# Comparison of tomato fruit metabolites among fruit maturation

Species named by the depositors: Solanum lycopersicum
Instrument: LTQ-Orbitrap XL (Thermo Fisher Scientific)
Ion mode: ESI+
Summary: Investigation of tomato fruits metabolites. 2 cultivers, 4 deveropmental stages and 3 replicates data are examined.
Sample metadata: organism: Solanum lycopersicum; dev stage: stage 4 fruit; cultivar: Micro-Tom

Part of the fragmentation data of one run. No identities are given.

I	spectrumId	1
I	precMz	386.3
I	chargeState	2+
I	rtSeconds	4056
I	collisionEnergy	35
       m/z    rel_int
---------------------
     386.0        999
     388.2          8
     405.9         24
     430.8          9
     486.7         10
     504.8          5

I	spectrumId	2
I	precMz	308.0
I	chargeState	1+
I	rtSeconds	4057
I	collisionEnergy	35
       m/z    rel_int
---------------------
     246.1        123
     289.9        999

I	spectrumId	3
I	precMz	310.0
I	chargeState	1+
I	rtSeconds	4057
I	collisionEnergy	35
       m/z    rel_int
---------------------
     251.8        221
     291.2        202
     292.1        999
     292.9        643
     300.2        743

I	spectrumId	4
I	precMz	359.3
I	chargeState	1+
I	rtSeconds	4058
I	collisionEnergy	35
       m/z    rel_int
---------------------
     340.9        999

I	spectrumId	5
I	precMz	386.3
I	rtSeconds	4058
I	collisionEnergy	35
       m/z    rel_int
---------------------
     386.0        999

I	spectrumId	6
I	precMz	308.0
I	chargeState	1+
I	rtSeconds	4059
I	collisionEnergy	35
       m/z    rel_int
---------------------
     249.8        131
     272.9        999
     289.8        953
     300.7        752

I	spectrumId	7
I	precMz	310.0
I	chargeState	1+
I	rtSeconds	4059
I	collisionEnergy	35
       m/z    rel_int
---------------------
     248.0        560
     268.8        971
     280.0        366
     280.8        902
     289.3        451
     291.7        999
     292.9        309

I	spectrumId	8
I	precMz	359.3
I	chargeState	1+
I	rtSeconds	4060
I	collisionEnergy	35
       m/z    rel_int
---------------------
     340.9        999
     359.7         61

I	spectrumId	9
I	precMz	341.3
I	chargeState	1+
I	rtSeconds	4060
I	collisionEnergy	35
       m/z    rel_int
---------------------
     322.7        999

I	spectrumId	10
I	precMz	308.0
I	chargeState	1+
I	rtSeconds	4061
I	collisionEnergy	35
       m/z    rel_int
---------------------
     290.7        999

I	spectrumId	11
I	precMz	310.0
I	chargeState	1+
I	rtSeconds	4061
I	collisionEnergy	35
       m/z    rel_int
---------------------
     251.9        225
     268.8         55
     279.9        170
     281.9        135
     282.8        179
     289.4        579
     291.7        999

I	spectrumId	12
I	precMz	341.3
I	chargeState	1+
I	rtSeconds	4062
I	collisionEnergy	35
       m/z    rel_int
---------------------
     340.9        999
     341.8         89

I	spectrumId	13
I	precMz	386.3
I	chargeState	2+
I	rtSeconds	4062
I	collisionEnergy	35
       m/z    rel_int
---------------------
     386.0        999
     388.6          6
     405.0          8
     405.8         19
     430.8         12
     486.7          6

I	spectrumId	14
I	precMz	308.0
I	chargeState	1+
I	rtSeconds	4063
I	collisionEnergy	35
       m/z    rel_int
---------------------
     289.9        999
     290.8        870

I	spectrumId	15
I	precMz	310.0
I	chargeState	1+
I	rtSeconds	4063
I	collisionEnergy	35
       m/z    rel_int
---------------------
     123.1         52
     268.7        150
     281.9        846
     282.7        148
     291.8        999
     293.0        590

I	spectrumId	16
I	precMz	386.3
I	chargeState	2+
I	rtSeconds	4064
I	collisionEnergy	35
       m/z    rel_int
---------------------
     386.1        999
     388.5          7
     405.8         30
     430.8         15
     486.7          9

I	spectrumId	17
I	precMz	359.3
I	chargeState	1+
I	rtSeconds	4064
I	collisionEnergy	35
       m/z    rel_int
---------------------
     340.9        999

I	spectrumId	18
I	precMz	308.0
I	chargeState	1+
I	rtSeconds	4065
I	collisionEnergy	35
       m/z    rel_int
---------------------
     307.5        999

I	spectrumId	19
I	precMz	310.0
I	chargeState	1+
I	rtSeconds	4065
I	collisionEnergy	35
       m/z    rel_int
---------------------
     226.0        170
     265.0        117
     291.7        999
     293.0        351
     300.8        568

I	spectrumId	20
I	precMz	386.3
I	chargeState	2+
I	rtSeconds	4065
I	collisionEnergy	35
       m/z    rel_int
---------------------
     386.5        999
     387.9         28
     388.7         18
     405.2         28
     406.0         57
     412.7         15
     430.8         45
     486.8         23
     504.0         13
     504.8         11

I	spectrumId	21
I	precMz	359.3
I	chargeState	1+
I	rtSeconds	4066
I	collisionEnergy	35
       m/z    rel_int
---------------------
     340.9        999

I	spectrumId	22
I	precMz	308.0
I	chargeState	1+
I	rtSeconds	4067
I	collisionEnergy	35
       m/z    rel_int
---------------------
     172.8        999
     272.3        552
     287.7        719

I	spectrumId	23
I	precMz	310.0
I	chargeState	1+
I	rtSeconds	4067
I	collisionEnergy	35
       m/z    rel_int
---------------------
     249.8        306
     251.7        137
     267.8        267
     279.8        112
     281.7        999
     292.1        811
     292.7        254
     300.7         80

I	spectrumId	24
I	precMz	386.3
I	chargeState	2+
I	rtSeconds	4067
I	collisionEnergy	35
       m/z    rel_int
---------------------
     386.0        999
     404.8          7
     405.6         21
     406.4         10
     430.7         16
     486.7          5

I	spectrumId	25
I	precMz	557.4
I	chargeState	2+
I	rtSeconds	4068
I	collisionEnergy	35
       m/z    rel_int
---------------------
     378.1        999
     550.8         36
     551.4         71

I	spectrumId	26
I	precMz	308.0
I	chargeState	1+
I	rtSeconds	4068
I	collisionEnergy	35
       m/z    rel_int
---------------------
     279.3        999
     290.1        559

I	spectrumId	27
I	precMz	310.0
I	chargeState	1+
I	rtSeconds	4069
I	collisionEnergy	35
       m/z    rel_int
---------------------
     235.9        127
     281.8        999
     291.9        849
     292.9        702
     293.7        167
     300.9        116

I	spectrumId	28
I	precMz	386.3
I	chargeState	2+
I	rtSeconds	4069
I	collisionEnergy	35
       m/z    rel_int
---------------------
     386.0        999
     388.2          6
     405.8         18
     406.5          6
     430.7         11
     486.6          6
     503.9          5

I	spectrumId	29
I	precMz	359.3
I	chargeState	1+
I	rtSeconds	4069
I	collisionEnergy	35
       m/z    rel_int
---------------------
     340.9        999
     359.7         55

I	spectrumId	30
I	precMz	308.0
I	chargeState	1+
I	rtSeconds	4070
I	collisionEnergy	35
       m/z    rel_int
---------------------
     279.7        413
     290.0        999

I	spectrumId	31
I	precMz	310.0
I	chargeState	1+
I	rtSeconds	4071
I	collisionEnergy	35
       m/z    rel_int
---------------------
     280.0        990
     281.1        181
     281.8        923
     289.7        319
     292.2        999
     292.9        778
     299.8        610
     306.8        261

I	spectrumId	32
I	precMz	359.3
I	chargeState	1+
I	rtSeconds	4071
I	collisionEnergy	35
       m/z    rel_int
---------------------
     340.9        999

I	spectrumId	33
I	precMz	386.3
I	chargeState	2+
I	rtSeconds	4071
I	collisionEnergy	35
       m/z    rel_int
---------------------
     386.0        999
     404.9          6
     405.8         23
     430.8         15
     486.7          9

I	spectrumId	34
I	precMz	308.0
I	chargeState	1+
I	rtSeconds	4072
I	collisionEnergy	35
       m/z    rel_int
---------------------
     211.3        184
     271.8        336
     279.9        999
     299.3        592

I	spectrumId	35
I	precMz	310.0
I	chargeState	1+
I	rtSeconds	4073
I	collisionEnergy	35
       m/z    rel_int
---------------------
     239.9          1
     244.1          1
     281.7          1
     291.9          1
     293.0          1
     309.6        999

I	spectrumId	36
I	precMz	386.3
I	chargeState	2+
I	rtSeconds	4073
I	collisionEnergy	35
       m/z    rel_int
---------------------
     386.5        999
     388.5         22
     404.8         23
     405.9         89
     412.9         15
     430.7         49
     486.8         17
     503.7         15
     504.7         19

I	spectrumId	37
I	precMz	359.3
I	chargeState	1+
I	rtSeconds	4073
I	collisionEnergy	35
       m/z    rel_int
---------------------
     340.9        999
     359.7         76

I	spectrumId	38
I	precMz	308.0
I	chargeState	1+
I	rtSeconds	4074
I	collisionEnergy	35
       m/z    rel_int
---------------------
     122.9        999
     290.8        905

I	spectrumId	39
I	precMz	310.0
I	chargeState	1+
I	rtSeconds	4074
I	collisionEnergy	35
       m/z    rel_int
---------------------
     225.9          1
     251.8          1
     281.8          1
     289.0          1
     291.8          2
     292.9          1
     309.6        999

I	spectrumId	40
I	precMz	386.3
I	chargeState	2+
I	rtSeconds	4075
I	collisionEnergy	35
       m/z    rel_int
---------------------
     368.7          7
     386.1        999
     387.8          7
     404.9          7
     405.5         13
     406.2         13
     430.8         14
     486.7          7
     504.8          6
